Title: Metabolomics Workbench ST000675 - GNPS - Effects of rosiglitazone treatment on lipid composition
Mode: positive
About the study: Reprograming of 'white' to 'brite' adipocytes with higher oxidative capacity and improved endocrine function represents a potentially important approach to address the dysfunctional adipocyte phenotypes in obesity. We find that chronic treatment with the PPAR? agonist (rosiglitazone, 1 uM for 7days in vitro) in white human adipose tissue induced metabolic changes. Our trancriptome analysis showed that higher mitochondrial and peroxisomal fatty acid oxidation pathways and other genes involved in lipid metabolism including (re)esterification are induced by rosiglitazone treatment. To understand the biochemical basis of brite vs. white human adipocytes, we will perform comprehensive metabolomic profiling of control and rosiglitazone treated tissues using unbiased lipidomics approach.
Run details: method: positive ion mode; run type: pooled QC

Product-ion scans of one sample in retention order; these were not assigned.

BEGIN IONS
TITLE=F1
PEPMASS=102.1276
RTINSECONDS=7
60.0447 100
102.1250 77
60.0824 12
74.0947 6
58.0626 4
58.0730 4
END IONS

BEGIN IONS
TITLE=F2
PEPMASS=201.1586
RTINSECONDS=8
159.9695 100
98.9763 52
99.9802 41
118.9457 29
54.9907 28
141.0032 19
100.9605 18
59.9311 14
156.0985 9
END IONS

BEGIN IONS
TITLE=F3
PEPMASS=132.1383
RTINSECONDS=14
86.0943 100
115.0832 18
58.0655 12
114.1216 8
73.0381 7
90.0900 7
71.9481 5
113.9456 5
73.0865 5
115.1318 4
72.0832 4
114.0988 4
74.0599 4
END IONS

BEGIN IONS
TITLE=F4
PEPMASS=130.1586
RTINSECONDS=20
88.1093 100
84.0416 77
74.0942 14
86.0965 7
84.0776 6
56.0486 5
88.0399 4
102.0881 4
57.0729 4
END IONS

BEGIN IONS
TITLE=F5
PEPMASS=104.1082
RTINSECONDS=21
104.1042 100
60.0813 29
58.0661 18
59.0726 2
56.0520 1
END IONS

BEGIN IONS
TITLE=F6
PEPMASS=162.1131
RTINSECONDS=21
162.1105 100
120.9674 58
102.0919 33
103.0420 15
60.0844 7
85.0347 5
132.0984 5
58.0672 4
60.0431 3
60.0551 3
59.0813 3
61.0673 2
END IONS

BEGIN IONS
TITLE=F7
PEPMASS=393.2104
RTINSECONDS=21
393.2079 100
294.8751 70
114.8935 41
294.9294 21
112.8952 19
292.8827 13
136.9408 10
310.9042 7
319.0121 7
252.8628 5
168.9484 4
311.0320 3
276.9104 3
212.9697 3
332.8049 2
319.0387 2
END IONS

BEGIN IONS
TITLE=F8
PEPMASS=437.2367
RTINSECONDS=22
437.2331 100
354.9094 14
191.0172 12
354.9698 10
112.8993 10
114.8946 9
355.0243 8
116.8884 7
294.8742 6
294.8575 5
257.0047 5
339.0520 4
272.8205 4
377.1008 4
204.9752 3
296.8730 3
166.9502 2
355.1115 2
136.9345 2
273.1106 2
END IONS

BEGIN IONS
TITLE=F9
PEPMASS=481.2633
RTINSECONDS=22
136.9394 100
316.9208 83
300.9472 80
218.9428 56
234.9163 18
382.9525 15
481.2594 11
398.9209 10
202.9725 6
316.9810 5
301.1055 3
284.9763 3
END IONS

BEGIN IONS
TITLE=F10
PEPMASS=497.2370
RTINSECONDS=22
497.2346 100
316.9196 18
136.9393 11
218.9427 7
234.9164 6
300.9457 4
398.9238 4
332.8973 4
332.9509 1
399.0107 1
168.9512 1
415.0479 1
414.8914 1
150.9772 1
235.0140 1
END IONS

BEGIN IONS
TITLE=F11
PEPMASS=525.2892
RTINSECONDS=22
360.9573 100
278.8988 66
114.8951 48
360.9827 39
263.0468 39
262.9297 36
262.9890 33
112.8959 32
300.9524 29
442.9055 29
443.0213 29
440.8998 29
166.9492 26
427.0694 21
360.9373 19
344.9810 19
98.9193 17
247.0889 16
135.0000 16
218.9430 15
150.9719 13
426.9279 7
END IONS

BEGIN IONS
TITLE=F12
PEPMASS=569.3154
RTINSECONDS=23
569.3192 100
307.0159 81
471.0325 37
471.0144 34
405.0327 18
486.9857 15
509.0760 13
292.8735 11
291.0479 11
509.0485 11
112.8983 10
307.0738 9
166.9531 7
202.9666 7
150.9776 6
307.0627 6
114.8987 5
511.1045 4
511.2736 4
487.0143 4
405.1430 3
389.0201 3
END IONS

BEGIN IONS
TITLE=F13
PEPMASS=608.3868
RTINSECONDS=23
608.3948 100
526.2381 75
510.2542 56
510.2672 37
591.3604 34
510.2146 19
292.0251 5
177.1101 4
END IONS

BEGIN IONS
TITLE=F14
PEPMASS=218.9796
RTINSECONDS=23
136.9397 100
218.9826 11
END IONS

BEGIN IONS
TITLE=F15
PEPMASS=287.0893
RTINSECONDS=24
287.0905 100
204.9684 86
136.9391 60
122.9645 49
114.8934 41
242.9631 39
205.0278 32
112.8962 29
218.9482 26
122.9213 21
202.9716 18
189.0556 14
120.9655 11
112.9127 11
226.9678 4
204.9277 4
END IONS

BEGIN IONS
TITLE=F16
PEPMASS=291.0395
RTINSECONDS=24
291.0387 100
150.9766 24
192.9687 5
112.8924 1
END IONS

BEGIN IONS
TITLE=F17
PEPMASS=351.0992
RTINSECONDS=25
268.9971 100
186.9946 52
112.8972 43
104.9929 32
252.8606 23
268.8296 22
291.0320 20
291.0720 20
269.0417 19
268.8421 14
206.9024 13
269.0996 10
171.0241 8
288.9077 5
END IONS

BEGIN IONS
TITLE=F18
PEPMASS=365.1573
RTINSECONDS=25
365.1585 100
282.8696 7
307.0132 5
166.9547 5
112.8977 4
266.9212 4
283.1230 2
267.0960 2
267.1099 2
114.8987 2
267.0349 1
138.9402 1
END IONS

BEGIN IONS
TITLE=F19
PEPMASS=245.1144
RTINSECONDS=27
245.1163 100
112.9031 4
END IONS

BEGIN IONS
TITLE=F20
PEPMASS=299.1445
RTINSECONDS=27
186.9991 100
130.9408 23
96.9494 15
282.1371 13
147.0676 12
136.0858 9
135.0837 6
END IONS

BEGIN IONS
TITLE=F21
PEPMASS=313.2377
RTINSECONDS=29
149.0235 100
91.0545 79
205.0802 69
313.2370 50
295.2221 29
215.1303 16
121.0278 6
269.1173 5
END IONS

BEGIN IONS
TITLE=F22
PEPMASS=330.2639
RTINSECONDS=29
149.0228 100
313.1420 92
91.0556 77
295.2302 66
182.0656 61
205.0846 54
277.2197 38
330.2598 33
297.1394 27
150.0897 26
149.0728 25
77.0427 14
136.0762 14
195.1316 13
263.1596 13
313.1922 11
120.0767 8
93.0721 7
74.0941 7
174.9979 6
159.1152 6
313.2321 5
END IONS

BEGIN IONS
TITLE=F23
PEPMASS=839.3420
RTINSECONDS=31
453.1682 100
425.1376 42
839.3437 17
END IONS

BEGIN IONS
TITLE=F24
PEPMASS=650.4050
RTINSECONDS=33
650.4053 100
219.1745 66
415.2106 15
119.0865 7
432.2307 3
135.0802 2
281.1415 2
END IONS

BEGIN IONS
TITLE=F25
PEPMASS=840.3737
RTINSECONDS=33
454.1728 100
453.1691 94
425.1375 29
426.1407 24
END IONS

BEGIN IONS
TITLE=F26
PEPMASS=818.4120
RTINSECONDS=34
415.2127 100
432.2401 53
818.4136 29
387.1817 25
404.2084 15
119.0859 11
281.1380 5
END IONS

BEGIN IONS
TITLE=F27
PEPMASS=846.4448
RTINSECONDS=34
415.2126 100
432.2395 43
846.4447 19
119.0860 11
281.1392 6
135.0806 3
END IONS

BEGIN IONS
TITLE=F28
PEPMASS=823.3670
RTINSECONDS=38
437.1937 100
823.3786 29
409.1637 12
END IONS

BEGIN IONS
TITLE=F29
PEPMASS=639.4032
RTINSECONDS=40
225.1961 100
535.1642 41
453.1751 17
437.2006 17
639.4058 16
225.1590 10
260.9856 8
119.0839 3
416.2121 3
END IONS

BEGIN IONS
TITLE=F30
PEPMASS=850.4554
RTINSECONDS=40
850.4561 100
417.2180 76
416.2138 50
418.2208 39
435.2443 38
415.2098 33
434.2451 32
433.2391 32
437.1949 30
419.2207 28
438.1986 19
119.0873 17
436.2463 15
435.1859 14
432.2383 14
453.1586 12
436.2670 8
120.0898 8
282.1410 6
435.1549 6
283.1455 5
296.1413 5
END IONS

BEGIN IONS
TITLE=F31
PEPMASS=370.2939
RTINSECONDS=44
370.2941 100
314.1283 42
313.1246 20
85.0311 10
69.0717 5
257.0592 4
83.0531 4
325.2851 3
312.1600 2
END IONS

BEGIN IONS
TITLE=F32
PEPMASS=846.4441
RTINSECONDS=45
415.2126 100
432.2404 26
846.4411 14
119.0861 11
281.1390 6
135.0802 3
END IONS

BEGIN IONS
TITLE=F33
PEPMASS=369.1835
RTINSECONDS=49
313.1211 100
369.1851 60
83.0483 14
257.0562 6
175.0153 6
227.0489 5
128.0705 4
END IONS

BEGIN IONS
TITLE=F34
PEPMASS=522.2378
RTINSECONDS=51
449.1521 100
393.0880 46
337.0273 15
522.2380 15
505.2184 7
260.9947 6
END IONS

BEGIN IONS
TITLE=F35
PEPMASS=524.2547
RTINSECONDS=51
451.1656 100
395.1007 17
524.2554 15
331.1327 12
387.1924 8
433.1554 8
507.2275 6
377.0938 6
END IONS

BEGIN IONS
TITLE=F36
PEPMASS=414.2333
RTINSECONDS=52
397.2035 100
119.0855 90
414.2318 86
263.1290 35
135.0805 21
313.1249 16
369.1838 15
133.0655 9
207.1060 8
199.1085 7
217.1205 6
247.1348 6
157.0986 5
107.0888 5
91.0561 4
171.1147 4
83.0520 4
88.1110 4
END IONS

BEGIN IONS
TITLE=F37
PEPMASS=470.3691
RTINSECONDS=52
470.3760 100
453.3265 50
74.0975 35
452.1793 33
470.3628 25
125.0022 17
453.3596 17
425.2004 8
102.1249 8
119.0908 4
END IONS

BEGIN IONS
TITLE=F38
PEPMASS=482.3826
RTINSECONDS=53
447.3506 100
429.3347 75
465.3607 67
401.3383 42
411.3303 35
422.2194 24
426.1161 19
345.2832 14
349.2554 13
422.2399 12
419.3577 12
291.2335 12
331.2451 10
393.3175 10
422.1805 9
387.3308 8
279.2280 8
133.0983 8
465.2802 7
465.3843 7
339.2393 6
317.2489 6
END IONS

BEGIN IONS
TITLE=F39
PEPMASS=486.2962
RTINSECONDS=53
486.2990 100
88.1138 25
469.2559 12
119.0892 5
100.1131 3
415.3542 2
END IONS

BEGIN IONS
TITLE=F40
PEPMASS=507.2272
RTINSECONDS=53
451.1711 100
331.1352 63
395.1292 33
451.1370 13
227.0392 13
395.0941 8
165.0333 4
END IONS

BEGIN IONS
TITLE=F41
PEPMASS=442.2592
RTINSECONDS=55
442.2558 100
397.2045 40
119.0877 24
263.1268 19
100.1092 5
135.0846 3
END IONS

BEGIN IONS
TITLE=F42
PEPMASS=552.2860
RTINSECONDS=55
451.1654 100
552.2837 71
395.1053 19
331.1309 14
496.2334 12
387.1929 11
377.0948 4
433.1485 4
535.3981 4
433.1647 3
END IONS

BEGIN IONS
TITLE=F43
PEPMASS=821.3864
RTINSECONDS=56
437.1956 100
407.1873 59
453.1744 32
821.3962 31
479.2455 24
821.3755 21
407.1690 12
407.1345 4
407.2420 3
END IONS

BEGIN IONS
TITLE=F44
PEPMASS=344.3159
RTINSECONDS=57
327.0801 100
327.0069 17
164.0774 14
250.9992 10
163.0756 10
174.9919 8
215.0265 7
98.9837 7
233.0350 5
105.0338 5
251.0456 5
295.2247 4
153.0701 4
152.0631 3
END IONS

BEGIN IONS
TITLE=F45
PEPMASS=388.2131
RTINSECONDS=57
388.2108 100
371.1941 46
315.1352 33
163.0750 16
175.0158 12
231.0787 7
259.0773 4
119.0813 4
221.1516 4
371.2326 3
343.1434 3
328.0816 3
105.0323 2
371.3223 2
328.1064 2
314.1324 2
76.0788 2
129.0515 2
END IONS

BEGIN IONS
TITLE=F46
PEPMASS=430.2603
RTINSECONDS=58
430.2558 100
133.0657 73
251.1290 71
88.1143 38
413.1980 29
413.2189 10
119.0874 4
59.0676 4
103.0606 2
100.1117 2
367.1877 2
END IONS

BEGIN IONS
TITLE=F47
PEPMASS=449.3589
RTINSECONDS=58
393.0880 100
337.0224 57
260.9929 13
403.3412 7
431.3415 5
147.1148 4
413.3503 4
END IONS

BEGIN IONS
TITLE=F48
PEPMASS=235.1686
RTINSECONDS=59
235.1680 100
179.1101 13
216.9458 13
157.0197 11
57.0733 7
123.0442 2
END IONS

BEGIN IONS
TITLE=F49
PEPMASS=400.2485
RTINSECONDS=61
88.1134 100
400.2505 53
133.0634 14
88.0758 8
337.1801 8
233.1191 6
119.0838 6
383.1785 5
187.1141 4
END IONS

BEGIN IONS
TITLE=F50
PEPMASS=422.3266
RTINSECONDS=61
405.1576 100
422.3297 91
349.0936 61
175.0103 7
293.0319 7
405.3040 5
270.9784 4
85.0312 4
END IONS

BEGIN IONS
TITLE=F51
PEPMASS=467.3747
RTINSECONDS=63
467.3717 100
449.3595 77
399.2513 40
413.3473 33
403.3694 24
291.2368 21
431.3383 17
389.3443 16
347.1465 11
287.2355 7
151.1070 5
END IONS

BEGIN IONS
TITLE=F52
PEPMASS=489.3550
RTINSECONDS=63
489.3530 100
119.0819 11
416.2064 10
472.2474 8
416.2203 6
471.3476 2
74.0977 2
END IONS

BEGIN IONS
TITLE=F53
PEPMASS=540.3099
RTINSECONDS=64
481.2324 100
481.2166 77
335.2669 8
104.1066 7
END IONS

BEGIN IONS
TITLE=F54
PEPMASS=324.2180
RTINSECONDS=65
324.2132 100
149.0241 76
279.1624 43
279.0909 31
205.0790 9
223.1105 3
END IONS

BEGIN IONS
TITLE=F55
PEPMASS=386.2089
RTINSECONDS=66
313.1176 100
386.2093 79
369.1865 76
215.1398 26
257.0560 26
313.1023 19
173.1424 15
74.0962 14
119.0885 13
159.0785 12
187.1097 9
215.1532 7
57.0731 6
83.0526 6
133.0630 6
57.0702 5
129.0697 4
219.1371 4
END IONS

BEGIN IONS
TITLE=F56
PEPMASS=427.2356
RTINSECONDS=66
427.2299 100
59.0619 19
344.9841 4
END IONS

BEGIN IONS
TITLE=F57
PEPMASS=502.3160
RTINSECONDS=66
88.1144 100
420.1866 85
119.0845 72
449.3722 59
457.2709 44
135.0805 32
281.2528 23
88.0791 20
161.1281 9
END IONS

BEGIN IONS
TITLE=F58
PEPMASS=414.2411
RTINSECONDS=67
397.2004 100
263.1288 35
414.2428 18
119.0875 15
133.0635 12
135.0806 11
199.1234 6
207.1028 5
88.1131 5
102.1319 4
107.0858 3
135.0956 3
END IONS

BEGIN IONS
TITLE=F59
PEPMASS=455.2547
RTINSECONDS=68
59.0629 100
END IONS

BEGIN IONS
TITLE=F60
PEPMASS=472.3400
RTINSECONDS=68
455.2541 100
472.3447 96
119.0875 46
437.3391 20
412.2378 19
399.2580 19
455.3935 10
455.3664 10
END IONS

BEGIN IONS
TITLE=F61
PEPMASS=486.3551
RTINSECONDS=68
486.3557 100
88.1141 46
405.3691 10
469.3444 9
441.2216 6
415.3399 6
433.3679 2
317.2829 2
END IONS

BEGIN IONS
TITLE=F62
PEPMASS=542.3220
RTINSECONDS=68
542.3215 100
525.1810 33
483.2515 31
337.2744 7
146.9824 6
337.0265 4
469.1225 2
184.0684 2
86.0999 2
104.1061 1
359.2667 1
END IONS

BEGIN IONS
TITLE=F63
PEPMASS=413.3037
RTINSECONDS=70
413.3000 100
100.1099 14
133.0635 9
277.2080 9
101.1094 3
101.1208 3
END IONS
